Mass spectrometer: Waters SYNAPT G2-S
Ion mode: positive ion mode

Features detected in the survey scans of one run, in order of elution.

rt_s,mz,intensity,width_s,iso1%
662,149.054,1.2e4,8,-
662,353.082,6.6e3,8,-
662,435.208,3.3e3,8,31
662,105.027,3.0e3,8,-
662,451.183,1.8e3,10,-
662,395.212,1.5e3,10,-
662,357.243,1.4e3,11,-
662,307.190,8.6e2,17,-
662,118.059,8.4e2,17,-
664,253.139,1.3e3,8,-
664,581.275,1.0e3,8,-
666,413.142,7.0e2,11,-
668,283.189,1.1e3,7,-
671,839.326,1.3e4,11,44
671,823.350,9.1e3,7,46
671,818.393,4.8e3,13,7
671,354.289,4.4e3,7,-
671,314.346,1.4e3,7,-
671,783.356,8.5e2,11,-
673,400.400,6.4e4,6,-
673,401.231,2.3e4,6,-
673,401.150,1.9e4,6,-
673,332.334,8.0e3,9,23
673,432.893,5.0e3,9,-
673,430.896,4.8e3,9,-
673,320.921,2.9e3,6,-
673,428.899,2.8e3,11,-
673,318.924,2.2e3,6,-
673,208.950,1.5e3,6,-
673,434.892,1.5e3,6,-
675,400.351,1.8e6,8,-
675,401.353,1.1e6,8,19
675,341.272,3.6e4,8,19
675,422.332,2.5e4,8,24
675,363.255,1.2e4,8,27
675,85.021,7.2e3,8,-
675,500.279,2.7e3,8,-
675,484.306,1.8e3,8,-
675,401.109,1.2e3,8,-
675,322.182,6.9e2,41,-
677,438.307,8.0e3,10,21
677,379.229,2.5e3,13,16
679,284.332,3.8e3,7,24
679,400.380,3.1e3,9,-
679,283.264,9.5e2,19,-
681,372.352,4.2e3,9,-
681,273.109,3.7e3,13,-
681,823.349,1.5e3,28,-
681,337.107,1.2e3,23,-
684,414.366,3.1e5,7,24
684,313.239,1.7e3,7,-
686,200.198,3.7e3,6,-
686,327.384,2.4e3,6,-
686,315.198,9.8e2,9,-
686,239.089,8.9e2,42,-
688,199.166,1.1e3,8,-
690,327.081,2.0e4,9,21
690,397.169,1.8e3,40,-
690,288.216,9.8e2,21,28
690,245.879,8.2e2,42,-
692,215.123,1.1e3,53,-
692,297.219,8.5e2,11,-
696,111.085,8.6e3,11,-
696,153.108,4.1e3,11,-
696,155.124,3.9e3,7,-
696,96.954,3.3e3,9,-
696,109.070,2.1e3,13,-
696,137.982,2.0e3,9,-
696,112.080,1.8e3,17,-
696,151.093,1.7e3,11,-
696,138.096,1.7e3,13,-
696,406.129,1.3e3,13,-
696,122.066,1.3e3,15,-
696,177.109,1.1e3,9,-
696,178.129,1.1e3,13,-
696,195.120,8.9e2,13,-
696,183.109,6.9e2,13,-
698,181.118,6.8e2,13,-
700,289.154,6.2e3,8,-
700,98.977,5.6e3,8,-
700,211.106,3.7e3,6,-
700,155.042,2.5e3,6,-
700,357.174,2.1e3,42,-
700,284.295,1.1e3,27,-
700,413.144,9.8e2,38,-
700,435.207,6.9e2,28,-
702,235.167,1.2e4,8,17
702,249.183,6.4e3,17,-
702,360.367,4.2e3,8,-
702,133.058,2.0e3,11,-
702,287.199,1.6e3,6,-
702,159.111,8.4e2,6,-
702,425.296,7.8e2,21,-
702,609.401,7.7e2,11,47
702,265.216,7.0e2,11,-
704,428.382,7.0e4,7,25
704,430.396,1.2e4,7,23
704,161.091,8.1e3,9,11
704,209.150,1.9e3,11,-
704,177.122,1.6e3,9,-
704,587.382,1.4e3,9,-
704,263.197,8.5e2,25,-
704,250.181,7.8e2,11,-
704,565.869,7.2e2,9,-
705,275.110,4.2e3,9,-
705,565.371,2.3e3,11,-
705,283.079,2.0e3,17,15
705,543.355,1.6e3,9,-
705,241.214,1.1e3,13,-
709,453.794,3.2e3,11,-
709,457.299,2.8e3,9,-
709,499.328,2.6e3,9,40
709,479.283,2.2e3,13,-
709,521.342,2.1e3,9,64
709,980.641,1.9e3,11,41
709,659.505,8.8e2,11,-
709,339.162,7.9e2,42,-
711,355.229,7.9e3,6,-
711,577.222,4.0e3,9,28
711,377.211,3.1e3,6,-
711,936.609,3.0e3,9,59
711,477.311,2.3e3,9,-
711,105.063,1.8e3,11,-
711,556.291,1.8e3,15,-
711,832.539,1.1e3,11,72
711,495.257,1.1e3,11,-
711,297.219,1.1e3,11,-
711,257.190,1.0e3,11,-
711,118.059,1.0e3,21,-
711,255.134,1.0e3,11,-
711,219.172,9.5e2,27,-
711,423.280,8.9e2,9,-
713,442.399,6.4e4,8,-
713,365.141,3.6e4,10,21
713,381.116,9.2e3,10,19
713,848.552,8.4e3,10,56
713,892.581,6.4e3,11,52
713,163.071,4.0e3,10,17
713,561.249,3.4e3,8,-
713,105.027,2.8e3,10,-
713,398.171,7.1e2,19,-
713,963.462,6.9e2,19,-
715,804.523,8.9e3,8,51
715,325.215,5.0e3,8,22
715,371.191,1.6e3,29,35
715,345.249,8.0e2,11,-
715,818.398,7.7e2,21,53
715,309.205,7.2e2,11,-
715,395.246,7.0e2,17,-
717,760.495,3.4e3,9,66
717,620.458,1.9e3,7,-
717,203.104,1.8e3,9,-
717,637.489,9.2e2,11,78
719,399.257,7.8e4,9,-
719,421.241,3.4e4,7,17
719,437.215,2.0e4,9,20
719,505.196,1.7e4,9,29
719,489.222,1.6e4,9,18
719,299.163,1.6e4,9,-
719,395.213,1.4e4,9,32
719,532.399,7.0e3,7,-
719,484.266,6.8e3,15,26
719,576.429,3.1e3,7,-
719,225.110,2.7e3,9,-
719,199.070,2.4e3,9,-
719,467.238,1.8e3,11,-
719,672.433,1.4e3,9,-
722,335.128,6.0e4,9,17
722,444.341,2.2e4,7,21
722,351.103,2.1e4,7,22
722,405.268,1.6e4,7,-
722,427.314,1.5e4,7,-
722,488.370,1.3e4,11,28
722,383.285,1.2e4,7,-
722,271.153,1.0e4,11,-
722,313.237,5.4e3,7,-
722,471.342,3.2e3,7,19
722,484.268,2.7e3,15,-
722,91.047,2.7e3,9,-
722,329.211,2.2e3,7,-
722,509.299,2.2e3,7,-
722,269.208,2.1e3,9,-
722,121.059,2.0e3,11,-
722,133.080,1.2e3,9,-
722,205.083,1.0e3,13,-
722,278.048,9.6e2,7,-
722,353.233,8.1e2,17,-
722,150.021,7.5e2,7,-
722,628.406,6.8e2,11,54
724,377.214,5.3e3,9,-
724,227.125,2.2e3,13,-
724,317.210,1.4e3,8,-
726,388.399,2.6e3,8,-
730,317.117,3.8e3,7,-
730,277.215,1.2e3,38,-
732,301.142,3.3e4,7,16
732,149.018,1.3e4,9,-
732,273.184,6.0e3,9,-
732,163.034,1.5e3,9,-
732,121.022,1.3e3,19,-
